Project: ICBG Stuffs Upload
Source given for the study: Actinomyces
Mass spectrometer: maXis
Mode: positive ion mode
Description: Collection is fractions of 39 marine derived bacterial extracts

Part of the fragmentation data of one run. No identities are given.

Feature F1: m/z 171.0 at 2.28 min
66.7 / 130; 82.7 / 186; 85.1 / 162
85.9 / 190; 98.0 / 182; 99.3 / 158
107.0 / 269; 115.3 / 202; 116.0 / 194
116.9 / 1000; 125.0 / 356; 134.0 / 51
134.9 / 447; 135.2 / 281; 143.0 / 190
150.4 / 206; 151.5 / 154; 153.0 / 209
157.6 / 55; 171.0 / 194

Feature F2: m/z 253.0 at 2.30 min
99.1 / 291; 122.3 / 277; 134.9 / 244
140.4 / 286; 142.9 / 239; 143.0 / 296
149.9 / 253; 173.0 / 277; 175.0 / 258
180.9 / 244; 194.5 / 272; 198.9 / 793
199.9 / 244; 200.9 / 291; 206.9 / 272
209.0 / 225; 216.9 / 484; 218.9 / 263
234.9 / 1000; 235.9 / 244; 237.0 / 432
253.0 / 517

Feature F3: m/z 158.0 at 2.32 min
98.0 / 712; 98.0 / 276; 99.0 / 316
107.0 / 454; 108.0 / 281; 116.0 / 1000
116.5 / 287; 116.9 / 270; 117.0 / 264
117.3 / 253; 120.9 / 270; 125.0 / 408
126.0 / 454; 133.0 / 281; 134.0 / 816
134.5 / 299; 134.9 / 535; 136.0 / 914
139.0 / 293; 143.0 / 414; 143.0 / 345
145.0 / 276

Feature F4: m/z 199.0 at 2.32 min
59.5 / 186; 103.8 / 227; 116.9 / 304
118.9 / 205; 121.0 / 232; 123.0 / 386
138.0 / 227; 138.9 / 800; 139.0 / 1000
140.0 / 186; 141.0 / 277; 141.0 / 227
151.0 / 195; 157.0 / 545; 159.0 / 327
165.0 / 250; 170.1 / 205; 171.0 / 200
175.0 / 650; 177.0 / 323; 181.1 / 227
193.0 / 223

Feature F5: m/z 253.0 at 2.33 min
94.2 / 241; 100.7 / 194; 117.9 / 169
137.6 / 173; 146.2 / 194; 154.9 / 180
173.0 / 173; 180.9 / 457; 180.9 / 187
186.9 / 180; 198.9 / 903; 200.9 / 183
209.9 / 173; 211.1 / 216; 216.9 / 698
217.9 / 209; 234.9 / 1000; 236.0 / 284
236.9 / 263; 238.9 / 209; 240.4 / 209
253.0 / 273

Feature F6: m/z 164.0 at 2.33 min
57.2 / 166; 61.7 / 352; 98.0 / 365
99.0 / 338; 107.0 / 586; 107.1 / 138
116.0 / 352; 116.9 / 324; 118.8 / 145
119.1 / 103; 125.5 / 317; 129.0 / 455
134.0 / 1000; 134.1 / 48; 134.5 / 462
134.9 / 331; 136.9 / 345; 139.0 / 297
143.0 / 745; 143.7 / 172; 150.5 / 90
164.0 / 317

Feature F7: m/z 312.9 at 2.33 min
101.6 / 333; 114.2 / 288; 183.4 / 386
194.9 / 268; 222.4 / 327; 223.4 / 327
224.9 / 327; 225.4 / 359; 231.9 / 288
235.3 / 327; 237.9 / 307; 243.4 / 340
251.9 / 353; 258.9 / 477; 270.9 / 314
271.9 / 294; 276.9 / 477; 278.9 / 288
294.9 / 1000; 295.9 / 333; 296.9 / 294
312.9 / 340

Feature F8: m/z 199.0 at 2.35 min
45.7 / 222; 53.4 / 255; 100.2 / 213
107.0 / 241; 110.7 / 329; 111.3 / 222
116.9 / 296; 121.0 / 236; 122.0 / 231
126.9 / 236; 134.9 / 347; 138.9 / 699
140.0 / 370; 141.0 / 556; 157.0 / 1000
158.0 / 227; 159.0 / 315; 159.0 / 231
173.9 / 245; 175.0 / 477; 176.0 / 227
177.0 / 366

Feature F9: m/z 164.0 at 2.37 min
54.9 / 137; 65.7 / 275; 89.0 / 185
90.0 / 180; 98.0 / 240; 107.0 / 210
115.0 / 159; 116.0 / 240; 116.9 / 189
118.9 / 172; 125.0 / 262; 133.9 / 155
134.0 / 210; 134.0 / 1000; 134.5 / 236
134.9 / 227; 136.9 / 215; 140.9 / 146
143.0 / 258; 152.4 / 215; 153.0 / 210
155.0 / 193

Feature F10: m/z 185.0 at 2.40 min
89.0 / 273; 89.5 / 352; 93.3 / 284
98.0 / 307; 107.0 / 557; 116.0 / 926
116.9 / 301; 121.0 / 381; 126.0 / 312
134.0 / 1000; 134.5 / 557; 135.0 / 364
136.0 / 295; 136.9 / 312; 137.4 / 312
139.0 / 290; 143.0 / 625; 144.0 / 295
152.1 / 307; 154.9 / 278; 157.0 / 574
175.0 / 466

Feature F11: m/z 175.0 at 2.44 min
75.5 / 198; 76.6 / 244; 82.6 / 208
89.1 / 213; 102.2 / 239; 110.5 / 264
114.5 / 254; 116.9 / 228; 120.0 / 269
120.9 / 244; 122.9 / 239; 127.9 / 300
133.9 / 259; 134.9 / 234; 135.0 / 208
139.0 / 716; 141.0 / 208; 148.0 / 234
152.9 / 198; 157.0 / 325; 159.0 / 325
175.0 / 1000

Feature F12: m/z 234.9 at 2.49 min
75.5 / 248; 89.5 / 257; 121.0 / 238
131.0 / 190; 132.9 / 224; 134.9 / 195
150.9 / 186; 160.7 / 186; 164.9 / 190
168.9 / 471; 175.0 / 190; 180.9 / 428
182.1 / 224; 199.0 / 257; 201.0 / 190
204.0 / 233; 209.0 / 214; 214.9 / 276
216.9 / 209; 218.9 / 200; 219.9 / 252
235.0 / 1000

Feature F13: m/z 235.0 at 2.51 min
48.7 / 390; 90.6 / 456; 94.1 / 434
123.0 / 390; 134.0 / 390; 139.0 / 375
140.4 / 390; 144.0 / 412; 144.7 / 448
153.0 / 368; 154.5 / 368; 156.5 / 375
158.9 / 419; 160.9 / 390; 171.9 / 375
174.3 / 368; 180.9 / 368; 208.9 / 412
216.9 / 1000; 233.0 / 397; 234.9 / 868
235.0 / 581

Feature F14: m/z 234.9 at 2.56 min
58.5 / 422; 73.3 / 407; 74.3 / 378
100.5 / 319; 134.9 / 385; 150.9 / 319
153.0 / 311; 160.9 / 311; 168.3 / 319
173.3 / 474; 174.3 / 393; 185.9 / 415
198.9 / 437; 199.0 / 326; 200.9 / 393
200.9 / 400; 216.9 / 1000; 220.9 / 407
224.4 / 333; 232.4 / 481; 232.9 / 341
235.0 / 970

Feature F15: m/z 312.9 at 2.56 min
53.8 / 276; 93.8 / 325; 189.9 / 350
195.4 / 386; 205.9 / 251; 209.9 / 429
210.0 / 294; 210.9 / 325; 224.9 / 350
234.9 / 270; 243.9 / 264; 243.9 / 276
252.4 / 276; 254.9 / 276; 258.9 / 902
267.4 / 374; 268.9 / 313; 276.9 / 1000
294.9 / 1000; 294.9 / 331; 296.9 / 331
310.9 / 350

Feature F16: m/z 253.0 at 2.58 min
59.3 / 133; 80.5 / 120; 82.9 / 118
93.9 / 115; 112.9 / 118; 115.6 / 120
139.0 / 120; 140.6 / 158; 153.4 / 125
180.9 / 113; 185.0 / 130; 186.4 / 148
198.9 / 424; 211.6 / 118; 216.9 / 211
218.9 / 180; 233.9 / 128; 234.9 / 1000
236.0 / 211; 239.9 / 125; 252.9 / 153
253.0 / 130

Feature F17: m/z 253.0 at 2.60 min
65.9 / 205; 90.3 / 213; 134.9 / 183
146.0 / 175; 151.0 / 168; 167.9 / 216
169.2 / 194; 176.9 / 202; 180.9 / 601
185.9 / 179; 188.4 / 216; 188.7 / 179
198.9 / 1000; 200.9 / 194; 205.0 / 179
216.9 / 604; 234.9 / 952; 235.9 / 287
237.0 / 187; 239.4 / 209; 239.9 / 239
253.0 / 474

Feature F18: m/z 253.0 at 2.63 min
99.4 / 112; 104.0 / 118; 116.5 / 122
152.7 / 97; 158.9 / 94; 159.6 / 112
176.9 / 112; 180.9 / 161; 182.4 / 114
186.9 / 109; 198.9 / 1000; 201.5 / 107
201.9 / 97; 204.9 / 107; 208.9 / 230
216.9 / 472; 219.9 / 103; 234.7 / 99
234.9 / 817; 236.0 / 189; 236.9 / 122
253.0 / 253

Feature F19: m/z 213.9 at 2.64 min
78.6 / 384; 98.0 / 403; 107.0 / 352
116.0 / 340; 117.0 / 585; 122.8 / 308
125.0 / 956; 126.0 / 333; 126.5 / 340
134.0 / 1000; 134.9 / 371; 134.9 / 522
136.5 / 308; 150.9 / 340; 157.0 / 478
168.9 / 333; 171.0 / 321; 181.9 / 377
186.9 / 371; 193.0 / 333; 194.4 / 333
194.9 / 365

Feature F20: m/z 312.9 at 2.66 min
176.9 / 255; 184.9 / 327; 190.9 / 242
197.9 / 327; 226.5 / 236; 227.9 / 297
229.6 / 236; 253.9 / 267; 258.9 / 376
259.9 / 249; 265.9 / 279; 270.9 / 388
272.9 / 279; 273.9 / 260; 276.9 / 473
276.9 / 333; 277.9 / 249; 278.8 / 358
278.9 / 267; 282.9 / 364; 294.9 / 1000
312.9 / 400

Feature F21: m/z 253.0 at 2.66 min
46.4 / 174; 64.5 / 201; 126.0 / 227
134.9 / 201; 183.4 / 197; 186.4 / 224
190.4 / 170; 198.9 / 1000; 199.9 / 295
200.9 / 345; 208.5 / 212; 208.9 / 178
209.0 / 193; 215.9 / 174; 216.9 / 716
219.0 / 197; 226.0 / 239; 234.9 / 720
235.0 / 205; 235.9 / 201; 236.9 / 337
253.0 / 580

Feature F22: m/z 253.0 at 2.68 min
67.4 / 173; 90.0 / 200; 98.0 / 196
121.0 / 177; 133.0 / 169; 140.1 / 177
149.0 / 204; 171.5 / 192; 178.9 / 173
198.9 / 1000; 200.9 / 315; 203.9 / 185
208.9 / 289; 216.9 / 523; 218.9 / 204
231.7 / 192; 234.2 / 173; 234.9 / 727
235.3 / 231; 235.9 / 196; 237.9 / 219
253.0 / 415

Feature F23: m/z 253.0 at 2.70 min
69.2 / 156; 74.9 / 133; 82.6 / 153
126.0 / 148; 135.9 / 133; 139.0 / 220
165.7 / 166; 176.0 / 151; 180.9 / 230
193.0 / 133; 197.0 / 161; 198.9 / 159
198.9 / 798; 199.9 / 235; 200.9 / 230
208.9 / 256; 216.9 / 578; 221.4 / 133
234.9 / 1000; 236.9 / 164; 240.9 / 135
253.0 / 192

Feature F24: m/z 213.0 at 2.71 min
61.6 / 276; 89.5 / 243; 98.0 / 262
101.0 / 243; 107.0 / 514; 109.0 / 219
116.0 / 476; 119.9 / 229; 125.0 / 490
125.5 / 310; 134.0 / 1000; 134.5 / 224
136.0 / 538; 138.4 / 252; 139.9 / 271
143.0 / 671; 143.5 / 281; 151.0 / 243
160.0 / 252; 164.0 / 252; 174.0 / 224
180.9 / 233

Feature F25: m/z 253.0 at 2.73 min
49.9 / 256; 69.4 / 246; 69.7 / 242
113.8 / 213; 121.0 / 246; 160.8 / 280
168.9 / 256; 177.9 / 228; 179.9 / 327
180.9 / 341; 194.9 / 256; 198.9 / 1000
199.9 / 261; 201.0 / 289; 204.2 / 308
216.9 / 625; 217.9 / 256; 234.9 / 943
235.9 / 246; 236.9 / 564; 239.9 / 237
252.9 / 379

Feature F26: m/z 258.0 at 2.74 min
90.9 / 291; 96.9 / 284; 134.0 / 304
138.0 / 344; 143.7 / 372; 147.0 / 277
162.0 / 297; 172.9 / 331; 176.9 / 365
182.9 / 324; 194.9 / 372; 198.9 / 284
198.9 / 311; 200.9 / 324; 204.9 / 291
208.9 / 291; 215.4 / 406; 216.9 / 351
218.9 / 297; 219.9 / 412; 234.9 / 1000
253.0 / 304

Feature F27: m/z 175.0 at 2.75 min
48.0 / 312; 53.5 / 389; 62.6 / 410
72.8 / 333; 107.0 / 312; 112.4 / 361
116.0 / 403; 122.9 / 340; 125.0 / 319
125.5 / 319; 134.0 / 347; 134.9 / 319
135.0 / 312; 138.9 / 1000; 141.0 / 340
153.0 / 389; 155.0 / 375; 157.0 / 812
159.0 / 667; 160.7 / 347; 175.0 / 785
175.0 / 743

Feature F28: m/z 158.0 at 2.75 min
89.0 / 556; 89.5 / 251; 98.0 / 290
107.0 / 232; 107.5 / 290; 108.0 / 242
116.0 / 464; 116.5 / 275; 116.9 / 227
118.9 / 227; 122.9 / 280; 125.0 / 561
130.1 / 251; 133.9 / 271; 134.0 / 1000
134.5 / 309; 134.9 / 333; 139.0 / 304
143.0 / 251; 152.9 / 251; 153.0 / 251
156.0 / 237

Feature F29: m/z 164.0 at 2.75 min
64.6 / 207; 88.9 / 234; 98.0 / 242
98.5 / 203; 107.0 / 396; 108.0 / 238
116.0 / 247; 116.9 / 172; 118.9 / 247
120.9 / 172; 125.0 / 498; 125.8 / 84
127.0 / 185; 127.9 / 229; 128.0 / 203
134.0 / 1000; 134.9 / 247; 135.5 / 181
138.9 / 220; 143.0 / 238; 143.5 / 185
145.5 / 216

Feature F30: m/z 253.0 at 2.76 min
70.8 / 186; 79.2 / 125; 116.1 / 135
140.4 / 127; 144.4 / 142; 165.9 / 132
168.0 / 148; 177.9 / 140; 180.9 / 260
183.9 / 127; 188.0 / 142; 198.9 / 723
199.9 / 216; 214.5 / 148; 216.9 / 318
217.9 / 145; 218.9 / 183; 222.9 / 150
233.0 / 137; 235.0 / 1000; 236.9 / 206
253.0 / 188

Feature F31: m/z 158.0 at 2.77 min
52.9 / 149; 92.4 / 195; 98.0 / 502
100.9 / 246; 107.0 / 1000; 107.4 / 149
116.0 / 190; 116.5 / 333; 116.9 / 205
118.9 / 231; 125.0 / 318; 125.0 / 272
125.0 / 144; 127.4 / 128; 128.9 / 267
129.9 / 205; 134.0 / 405; 134.5 / 297
134.9 / 282; 139.0 / 246; 143.0 / 533
153.0 / 210

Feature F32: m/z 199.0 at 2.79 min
50.1 / 219; 56.2 / 269; 67.8 / 283
105.3 / 242; 108.4 / 237; 121.0 / 297
126.4 / 233; 127.0 / 251; 132.0 / 256
134.0 / 215; 134.8 / 224; 138.9 / 247
139.0 / 237; 139.0 / 667; 141.0 / 384
157.0 / 1000; 158.0 / 228; 159.0 / 365
160.0 / 201; 169.0 / 288; 175.0 / 461
177.0 / 434

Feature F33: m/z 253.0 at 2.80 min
72.6 / 258; 115.4 / 279; 132.9 / 389
141.0 / 247; 154.9 / 274; 161.9 / 253
163.9 / 247; 180.9 / 395; 182.9 / 258
187.9 / 295; 194.5 / 411; 198.9 / 674
199.9 / 532; 200.9 / 400; 216.9 / 1000
218.9 / 263; 218.9 / 332; 232.9 / 242
234.9 / 821; 235.9 / 458; 239.4 / 295
248.9 / 242

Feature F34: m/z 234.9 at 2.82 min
100.4 / 225; 115.6 / 229; 139.0 / 242
149.0 / 199; 157.0 / 195; 158.9 / 195
160.9 / 229; 164.0 / 233; 165.4 / 250
165.9 / 280; 180.0 / 216; 184.9 / 220
185.0 / 203; 188.9 / 191; 192.9 / 191
198.9 / 1000; 205.0 / 208; 210.9 / 225
216.9 / 563; 218.9 / 225; 232.9 / 225
234.9 / 712

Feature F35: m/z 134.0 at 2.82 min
57.3 / 500; 62.4 / 45; 89.0 / 348
98.0 / 402; 116.9 / 303; 125.0 / 384
134.0 / 1000

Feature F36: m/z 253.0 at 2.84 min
95.4 / 247; 98.4 / 237; 107.6 / 273
139.0 / 289; 157.0 / 268; 164.1 / 237
176.9 / 242; 180.9 / 253; 181.9 / 289
183.9 / 289; 193.4 / 309; 196.0 / 217
197.9 / 330; 198.9 / 820; 199.9 / 340
200.9 / 469; 216.9 / 913; 217.0 / 469
234.9 / 1000; 239.9 / 222; 252.9 / 351
253.0 / 567

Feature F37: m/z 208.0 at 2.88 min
122.9 / 433; 133.0 / 371; 134.0 / 454
134.9 / 505; 135.9 / 443; 139.0 / 784
141.0 / 454; 157.0 / 330; 157.0 / 227
159.0 / 340; 160.8 / 361; 161.1 / 340
167.0 / 1000; 169.1 / 247; 175.0 / 412
175.1 / 134; 177.0 / 340; 178.0 / 423
187.0 / 351; 194.9 / 443; 204.9 / 278

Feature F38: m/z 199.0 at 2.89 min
45.9 / 287; 54.3 / 347; 62.9 / 293
98.0 / 367; 98.1 / 313; 103.1 / 387
121.0 / 287; 122.9 / 400; 123.0 / 513
128.9 / 320; 134.9 / 293; 139.0 / 700
139.9 / 580; 141.0 / 413; 154.0 / 300
157.0 / 1000; 159.0 / 473; 163.8 / 300
171.0 / 367; 175.0 / 626; 176.0 / 353
177.0 / 553

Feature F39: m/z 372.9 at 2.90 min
72.1 / 324; 129.0 / 255; 134.9 / 372
159.2 / 283; 162.9 / 276; 220.9 / 269
224.9 / 386; 234.9 / 283; 235.4 / 441
293.9 / 324; 297.9 / 324; 318.9 / 255
323.9 / 290; 327.9 / 393; 328.4 / 324
336.9 / 269; 337.9 / 248; 346.9 / 310
354.9 / 1000; 355.9 / 365; 356.9 / 276
372.9 / 276

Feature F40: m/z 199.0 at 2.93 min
114.0 / 225; 116.9 / 256; 118.9 / 180
121.0 / 626; 122.9 / 550; 134.9 / 315
139.0 / 374; 140.0 / 180; 140.2 / 197
141.0 / 253; 153.7 / 197; 157.0 / 751
158.0 / 173; 159.0 / 426; 160.9 / 177
169.0 / 187; 171.0 / 197; 175.0 / 1000
176.0 / 235; 177.0 / 298; 192.0 / 190
194.9 / 190

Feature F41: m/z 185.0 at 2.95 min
47.1 / 323; 63.9 / 244; 81.5 / 284
98.0 / 299; 103.0 / 259; 107.0 / 562
107.9 / 259; 116.0 / 492; 118.0 / 249
118.9 / 323; 121.1 / 234; 125.0 / 632
126.0 / 318; 126.5 / 368; 134.0 / 1000
139.0 / 468; 143.0 / 239; 144.0 / 274
154.9 / 234; 157.0 / 259; 173.1 / 234
177.0 / 338

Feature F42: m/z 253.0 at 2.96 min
62.6 / 266; 79.3 / 312; 134.9 / 272
139.0 / 509; 143.0 / 283; 144.0 / 341
145.1 / 289; 164.0 / 382; 165.2 / 277
176.9 / 370; 180.9 / 301; 182.8 / 295
196.6 / 353; 196.9 / 312; 197.8 / 330
198.9 / 1000; 199.0 / 439; 200.9 / 561
208.9 / 283; 216.9 / 798; 235.0 / 982
247.9 / 312

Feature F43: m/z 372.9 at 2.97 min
158.9 / 432; 171.0 / 389; 174.9 / 505
236.4 / 600; 244.9 / 589; 248.9 / 379
273.8 / 411; 301.4 / 505; 303.8 / 421
308.0 / 400; 318.9 / 705; 319.9 / 411
320.5 / 442; 336.9 / 1000; 336.9 / 400
340.9 / 316; 348.9 / 347; 349.9 / 358
354.9 / 358; 355.9 / 316; 356.9 / 505
359.9 / 674

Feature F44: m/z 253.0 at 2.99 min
94.1 / 140; 107.9 / 143; 139.0 / 140
141.6 / 174; 147.1 / 203; 154.9 / 153
157.0 / 150; 160.9 / 150; 165.9 / 140
181.4 / 171; 183.9 / 181; 185.9 / 174
198.9 / 280; 199.9 / 199; 200.9 / 336
209.4 / 184; 216.9 / 162; 216.9 / 439
219.0 / 203; 234.9 / 1000; 236.0 / 246
238.9 / 143

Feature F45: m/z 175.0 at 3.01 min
51.4 / 238; 78.7 / 322; 83.2 / 161
89.0 / 303; 89.4 / 226; 99.0 / 298
99.4 / 315; 116.0 / 393; 118.9 / 214
120.9 / 226; 122.9 / 244; 125.0 / 339
134.9 / 232; 138.9 / 643; 143.0 / 327
146.5 / 280; 146.8 / 244; 156.8 / 256
157.0 / 560; 159.0 / 232; 160.9 / 244
175.0 / 1000

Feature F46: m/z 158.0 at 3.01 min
89.0 / 500; 98.0 / 573; 98.5 / 391
103.0 / 255; 107.0 / 1000; 107.5 / 509
108.0 / 473; 116.0 / 591; 117.0 / 427
117.2 / 264; 118.9 / 354; 119.0 / 400
125.0 / 700; 125.1 / 345; 134.0 / 573
134.9 / 373; 139.0 / 427; 143.0 / 791
143.5 / 491; 153.9 / 427; 156.2 / 364
158.0 / 409

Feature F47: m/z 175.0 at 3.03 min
53.6 / 279; 54.5 / 284; 57.7 / 228
75.5 / 269; 78.7 / 264; 100.4 / 310
106.5 / 305; 116.0 / 320; 121.0 / 604
131.0 / 269; 134.0 / 223; 134.9 / 223
139.0 / 726; 140.0 / 264; 141.9 / 259
157.0 / 680; 165.0 / 244; 165.0 / 284
165.9 / 249; 166.9 / 259; 175.0 / 1000
175.0 / 289

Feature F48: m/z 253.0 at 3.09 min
65.5 / 196; 87.1 / 214; 130.8 / 263
149.0 / 214; 159.2 / 254; 167.9 / 201
173.0 / 326; 180.9 / 464; 186.9 / 210
197.5 / 210; 198.9 / 1000; 199.9 / 210
204.9 / 219; 208.9 / 411; 216.9 / 571
218.0 / 277; 222.4 / 205; 235.0 / 871
235.9 / 232; 247.9 / 228; 249.4 / 241
253.0 / 393

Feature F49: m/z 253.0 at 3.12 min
63.5 / 184; 126.0 / 259; 132.9 / 192
134.9 / 227; 159.1 / 188; 165.9 / 306
173.0 / 192; 175.9 / 188; 176.9 / 208
180.9 / 286; 185.4 / 188; 198.9 / 1000
199.9 / 325; 200.9 / 298; 216.9 / 600
217.9 / 294; 230.9 / 208; 234.9 / 592
235.9 / 369; 236.1 / 196; 236.9 / 388
252.9 / 290

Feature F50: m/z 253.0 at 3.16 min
147.3 / 246; 151.5 / 184; 151.6 / 229
157.5 / 266; 161.4 / 279; 161.6 / 209
164.0 / 188; 172.0 / 229; 194.9 / 275
196.9 / 193; 197.0 / 221; 198.9 / 881
200.9 / 328; 206.9 / 197; 216.9 / 361
216.9 / 262; 218.9 / 229; 230.2 / 209
234.9 / 1000; 235.9 / 344; 236.9 / 258
239.9 / 389

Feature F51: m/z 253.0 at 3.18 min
109.6 / 177; 140.2 / 192; 140.5 / 196
147.0 / 210; 157.6 / 173; 165.9 / 225
168.9 / 188; 173.0 / 181; 180.9 / 310
183.9 / 232; 185.1 / 184; 187.9 / 225
192.0 / 196; 198.9 / 590; 199.9 / 306
202.0 / 196; 216.9 / 749; 225.9 / 218
231.9 / 277; 234.9 / 1000; 238.9 / 170
253.0 / 258

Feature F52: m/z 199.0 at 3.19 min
105.5 / 337; 116.9 / 342; 121.0 / 394
123.0 / 415; 125.0 / 249; 126.6 / 270
129.0 / 259; 136.5 / 249; 136.9 / 238
139.0 / 782; 140.0 / 321; 141.0 / 326
155.0 / 373; 157.0 / 575; 158.0 / 270
159.0 / 435; 160.0 / 280; 162.5 / 249
174.7 / 249; 175.0 / 1000; 177.0 / 643
193.0 / 254

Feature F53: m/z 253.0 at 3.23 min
52.1 / 233; 71.5 / 193; 130.1 / 189
162.0 / 249; 167.1 / 217; 168.9 / 189
180.9 / 225; 182.4 / 225; 182.9 / 173
185.9 / 181; 191.4 / 245; 191.9 / 193
194.9 / 205; 198.9 / 671; 201.9 / 181
208.4 / 193; 216.9 / 502; 218.9 / 193
235.0 / 1000; 235.9 / 253; 239.9 / 430
253.0 / 325

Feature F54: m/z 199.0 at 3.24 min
59.9 / 372; 79.0 / 333; 87.4 / 365
107.0 / 391; 116.5 / 314; 116.9 / 327
121.4 / 314; 135.9 / 378; 138.9 / 654
139.9 / 513; 141.0 / 1000; 144.9 / 333
152.9 / 314; 157.0 / 711; 160.0 / 391
167.0 / 340; 174.6 / 397; 175.0 / 506
177.0 / 641; 178.0 / 378; 178.9 / 346
194.9 / 346

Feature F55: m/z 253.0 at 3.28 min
45.7 / 198; 54.8 / 207; 62.4 / 216
71.1 / 259; 71.9 / 198; 87.5 / 263
98.0 / 194; 105.0 / 203; 130.5 / 246
138.1 / 207; 139.4 / 263; 146.6 / 185
157.8 / 190; 180.9 / 401; 198.9 / 707
212.9 / 280; 212.9 / 190; 216.9 / 884
234.9 / 1000; 236.0 / 319; 244.9 / 250
253.0 / 224

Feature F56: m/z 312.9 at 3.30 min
56.0 / 311; 80.8 / 311; 111.1 / 342
128.1 / 268; 131.0 / 281; 175.0 / 299
187.0 / 281; 193.9 / 305; 199.2 / 348
203.1 / 323; 206.9 / 415; 236.9 / 268
242.9 / 305; 256.9 / 317; 258.9 / 713
261.9 / 396; 276.9 / 872; 279.1 / 299
286.9 / 287; 290.9 / 268; 291.4 / 299
294.9 / 1000

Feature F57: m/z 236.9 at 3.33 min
53.8 / 481; 87.4 / 375; 122.0 / 414
131.5 / 490; 159.1 / 586; 161.4 / 510
167.9 / 519; 175.0 / 394; 178.9 / 404
180.0 / 404; 182.9 / 808; 183.9 / 394
192.1 / 404; 194.9 / 442; 198.9 / 1000
199.9 / 461; 200.9 / 394; 208.9 / 539
216.9 / 442; 217.9 / 404; 218.0 / 510
234.9 / 644

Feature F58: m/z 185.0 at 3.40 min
89.0 / 373; 90.9 / 294; 99.0 / 274
100.0 / 327; 101.0 / 294; 107.0 / 471
107.5 / 346; 108.0 / 274; 116.0 / 751
116.5 / 327; 116.9 / 294; 125.0 / 399
125.5 / 294; 127.0 / 307; 134.0 / 699
143.0 / 1000; 143.5 / 314; 146.5 / 418
153.0 / 353; 157.0 / 569; 174.0 / 340
176.9 / 320

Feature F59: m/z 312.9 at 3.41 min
76.6 / 455; 111.0 / 366; 146.9 / 447
197.0 / 384; 198.9 / 339; 207.0 / 491
207.9 / 393; 214.9 / 482; 218.1 / 428
227.9 / 339; 228.5 / 366; 233.9 / 375
242.9 / 357; 246.9 / 420; 252.4 / 455
258.9 / 1000; 270.9 / 482; 276.9 / 759
277.9 / 643; 278.9 / 438; 294.9 / 866
296.9 / 428

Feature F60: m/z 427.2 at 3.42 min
97.5 / 315; 120.1 / 331; 133.1 / 516
140.1 / 431; 171.1 / 1000; 172.1 / 446
187.2 / 392; 251.9 / 392; 269.1 / 369
273.0 / 354; 281.9 / 423; 285.9 / 331
307.4 / 385; 311.9 / 461; 316.0 / 315
316.8 / 362; 329.8 / 385; 368.8 / 385
373.2 / 308; 381.2 / 300; 388.9 / 354
405.9 / 454

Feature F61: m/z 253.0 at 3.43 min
45.5 / 185; 64.6 / 244; 80.2 / 167
89.6 / 171; 115.4 / 150; 149.4 / 171
168.9 / 171; 169.1 / 178; 180.9 / 251
198.9 / 1000; 201.9 / 171; 205.3 / 185
209.9 / 195; 216.9 / 380; 218.9 / 171
222.4 / 192; 234.9 / 822; 235.9 / 153
237.0 / 157; 240.4 / 202; 242.9 / 167
253.0 / 153

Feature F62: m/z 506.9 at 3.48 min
143.1 / 457; 143.1 / 774; 156.1 / 726
171.1 / 1000; 171.1 / 516; 213.1 / 629
226.1 / 720; 228.1 / 441; 229.1 / 371
254.1 / 430; 272.1 / 419; 294.2 / 602
296.1 / 355; 299.1 / 409; 305.7 / 532
318.1 / 365; 322.1 / 484; 343.2 / 376
382.2 / 575; 383.2 / 355; 462.2 / 425
473.2 / 462

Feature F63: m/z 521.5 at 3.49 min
171.1 / 568; 223.1 / 568; 250.9 / 589
273.2 / 547; 281.1 / 547; 299.2 / 537
305.6 / 600; 312.5 / 695; 317.7 / 600
323.1 / 526; 339.5 / 579; 342.9 / 1000
345.1 / 547; 347.7 / 621; 349.0 / 684
395.5 / 621; 403.2 / 663; 412.1 / 589
418.4 / 537; 423.2 / 589; 459.2 / 705
490.2 / 989
